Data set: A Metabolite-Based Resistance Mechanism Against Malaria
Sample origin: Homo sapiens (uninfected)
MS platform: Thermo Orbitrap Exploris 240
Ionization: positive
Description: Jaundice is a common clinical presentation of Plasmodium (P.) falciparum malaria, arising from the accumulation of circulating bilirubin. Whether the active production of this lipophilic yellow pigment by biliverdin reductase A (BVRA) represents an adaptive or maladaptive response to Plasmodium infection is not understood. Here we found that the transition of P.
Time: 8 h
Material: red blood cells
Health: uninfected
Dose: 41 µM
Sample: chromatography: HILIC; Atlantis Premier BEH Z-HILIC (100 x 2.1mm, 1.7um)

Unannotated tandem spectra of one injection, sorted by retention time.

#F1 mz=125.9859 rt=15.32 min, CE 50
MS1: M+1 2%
strong (>30%): 80.0492 84.9595 108.0444

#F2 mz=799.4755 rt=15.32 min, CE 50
strong (>30%): 434.1868

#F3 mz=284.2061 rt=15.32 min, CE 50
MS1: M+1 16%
strong (>30%): 57.5646 67.8230 68.7481 100.5533 122.6008 177.6213 228.4330

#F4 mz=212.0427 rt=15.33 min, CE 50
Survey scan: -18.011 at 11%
strong (>30%): 58.0651 142.8634 165.4857

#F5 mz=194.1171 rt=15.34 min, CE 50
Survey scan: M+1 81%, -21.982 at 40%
strong (>30%): 58.0651 135.0440 194.1171
medium (5-30%): 107.0489

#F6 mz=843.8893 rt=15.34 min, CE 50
strong (>30%): 866.4899 1968.9639 4590.0303 5574.1143

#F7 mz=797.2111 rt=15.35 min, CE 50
strong (>30%): 437.3615 495.7122 511.2443 607.8381 753.1428

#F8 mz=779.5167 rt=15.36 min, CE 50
strong (>30%): 1139.3118 1212.5765 1379.4308 2097.8555

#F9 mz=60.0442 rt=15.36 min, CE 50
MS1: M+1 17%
strong (>30%): 43.0178 60.0443
weak (<5%): 42.0337

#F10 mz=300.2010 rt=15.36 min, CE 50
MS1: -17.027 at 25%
strong (>30%): 63.2974 117.2800 228.4257 248.2773

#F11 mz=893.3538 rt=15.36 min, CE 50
strong (>30%): 400.2141 687.1700

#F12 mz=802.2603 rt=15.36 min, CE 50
strong (>30%): 84.0807 92.0619 110.0711 148.8637 355.2537 473.5187

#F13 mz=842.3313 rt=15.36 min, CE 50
strong (>30%): 110.0712 120.0806 129.1021
medium (5-30%): 108.9114

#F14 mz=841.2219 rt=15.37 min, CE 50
strong (>30%): 427.9744

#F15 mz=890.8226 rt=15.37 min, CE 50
strong (>30%): 654.3599 767.4481

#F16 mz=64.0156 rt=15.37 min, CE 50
strong (>30%): 43.4602 49.8210 59.4895

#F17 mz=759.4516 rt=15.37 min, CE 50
strong (>30%): 939.4529 985.3565 2687.7012 5451.6641

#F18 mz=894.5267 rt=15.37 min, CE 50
strong (>30%): 110.0710 120.0813
medium (5-30%): 129.1026 537.4254 723.9566

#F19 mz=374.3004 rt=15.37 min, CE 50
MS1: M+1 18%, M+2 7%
strong (>30%): 52.7287 122.7617 151.4267 177.4088

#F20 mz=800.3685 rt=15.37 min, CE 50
strong (>30%): 84.0808 86.0963 110.0714 114.8389 120.0806 129.1028 153.1557 197.0525

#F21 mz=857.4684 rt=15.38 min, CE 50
strong (>30%): 400.6907 410.7742 522.3048

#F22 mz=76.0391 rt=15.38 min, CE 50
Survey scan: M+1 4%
strong (>30%): 46.8640 63.3500 67.4388 76.0395

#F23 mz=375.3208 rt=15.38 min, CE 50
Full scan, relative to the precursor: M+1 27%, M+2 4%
strong (>30%): 50.9817 54.7497 56.9336 58.3796 97.9101 108.2799 166.4143 241.3556

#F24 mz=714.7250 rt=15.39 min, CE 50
strong (>30%): 486.6096

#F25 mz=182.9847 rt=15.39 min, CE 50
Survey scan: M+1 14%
strong (>30%): 41.5215 41.9329 42.7321 61.0995 80.8792

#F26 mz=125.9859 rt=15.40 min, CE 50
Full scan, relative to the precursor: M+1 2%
strong (>30%): 43.0150 43.0182 81.0330 84.9594 108.0444

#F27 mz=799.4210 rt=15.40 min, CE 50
strong (>30%): 637.3370

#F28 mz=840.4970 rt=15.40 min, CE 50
strong (>30%): 110.0711
medium (5-30%): 94.3154 129.1022

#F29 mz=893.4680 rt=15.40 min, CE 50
strong (>30%): 893.4845 1157.9733 1197.1719 1517.0244 4809.6289 5185.9927 5316.9678 5679.8320

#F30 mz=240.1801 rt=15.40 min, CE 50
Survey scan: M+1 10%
strong (>30%): 89.8979 91.7746

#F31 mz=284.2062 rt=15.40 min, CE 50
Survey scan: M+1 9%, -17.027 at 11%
strong (>30%): 50.9785 59.0643 64.0609 65.8824 71.0228 71.9182 74.9997 77.0306 83.1196 92.8640 105.9865 126.8614 127.0500 133.9875 152.9262 178.9786 211.1163 219.2018 231.8085 237.9797 266.8032 281.3035

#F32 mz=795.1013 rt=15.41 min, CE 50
strong (>30%): 85.1793 418.0826

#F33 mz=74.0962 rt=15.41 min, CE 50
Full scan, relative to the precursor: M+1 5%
strong (>30%): 74.0963
medium (5-30%): 46.0650

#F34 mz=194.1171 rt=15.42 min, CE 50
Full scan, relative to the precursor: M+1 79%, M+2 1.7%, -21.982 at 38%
strong (>30%): 135.0440 194.1175
medium (5-30%): 58.0651 107.0495 155.8767

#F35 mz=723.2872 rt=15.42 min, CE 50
strong (>30%): 430.7661 454.3630 468.9734 469.9515 536.2731 541.7129 578.4924 591.7946 625.9858 631.8580 642.8074 679.6689 687.6848 702.2490

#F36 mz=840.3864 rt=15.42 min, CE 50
strong (>30%): 94.8588 110.0714 172.0075 676.9271

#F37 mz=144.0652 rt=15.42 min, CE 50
strong (>30%): 72.0809 98.0600 144.0657

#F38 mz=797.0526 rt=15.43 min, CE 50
strong (>30%): 683.8505 713.6648 792.1052

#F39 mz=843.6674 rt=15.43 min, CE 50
strong (>30%): 575.0021 588.8856

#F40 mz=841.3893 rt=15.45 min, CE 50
strong (>30%): 654.3591

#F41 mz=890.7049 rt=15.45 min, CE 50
strong (>30%): 481.4561 541.1232 887.4108

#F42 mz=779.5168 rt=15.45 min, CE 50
strong (>30%): 400.2846 401.0215 406.2318 442.4596 451.6309 461.5406 492.6841 585.8456 589.7265 624.9069 667.7377 672.6142 750.3774 758.2360 773.9175

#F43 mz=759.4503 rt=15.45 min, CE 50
strong (>30%): 480.2787 524.2553 647.9393

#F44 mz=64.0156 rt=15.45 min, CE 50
strong (>30%): 45.2947 60.7807 62.4942

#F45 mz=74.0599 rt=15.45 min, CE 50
strong (>30%): 46.0650
medium (5-30%): 74.0601

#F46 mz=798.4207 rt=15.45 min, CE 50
strong (>30%): 83.9382 84.0807 86.0963 110.0713 129.1019

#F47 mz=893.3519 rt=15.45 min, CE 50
strong (>30%): 692.0649

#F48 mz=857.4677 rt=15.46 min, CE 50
strong (>30%): 764.8660

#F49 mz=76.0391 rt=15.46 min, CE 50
strong (>30%): 43.7323 51.8484 55.0666 55.4536 64.6770 76.0390

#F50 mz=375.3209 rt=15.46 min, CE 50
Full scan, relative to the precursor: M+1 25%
strong (>30%): 94.4419 109.3745 109.9094 163.5089 193.8188 275.4812 360.5547

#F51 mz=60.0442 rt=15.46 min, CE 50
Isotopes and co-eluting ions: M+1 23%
strong (>30%): 43.0177 60.0443
weak (<5%): 42.0337

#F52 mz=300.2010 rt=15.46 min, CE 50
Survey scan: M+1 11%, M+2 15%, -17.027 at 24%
strong (>30%): 50.7168 71.5405 98.8186 241.2737 282.4109

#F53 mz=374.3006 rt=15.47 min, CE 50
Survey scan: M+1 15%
strong (>30%): 75.3826 100.9770 136.5296 199.0457 211.1865 228.4316

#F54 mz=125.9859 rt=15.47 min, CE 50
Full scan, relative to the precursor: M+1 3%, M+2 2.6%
strong (>30%): 46.8158 84.9596 108.0444

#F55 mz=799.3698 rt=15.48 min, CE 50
strong (>30%): 919.7101 2138.9277 3298.7590 3892.2419

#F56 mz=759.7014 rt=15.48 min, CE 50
strong (>30%): 407.4002 417.8587 422.2010 428.4818 460.4526 477.1909 493.3727 503.0499 565.2745 600.4070 615.8749 672.7813 678.3604 687.5912 732.1840

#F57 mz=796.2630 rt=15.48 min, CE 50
strong (>30%): 86.0962 110.0706 110.1053 567.5263

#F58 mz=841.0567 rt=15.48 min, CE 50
strong (>30%): 636.8436 695.0001

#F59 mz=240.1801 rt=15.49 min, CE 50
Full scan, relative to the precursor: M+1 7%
strong (>30%): 153.8678 154.0678 166.9555 181.8798

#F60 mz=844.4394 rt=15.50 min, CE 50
strong (>30%): 479.6599 561.6166 634.2100 834.5464
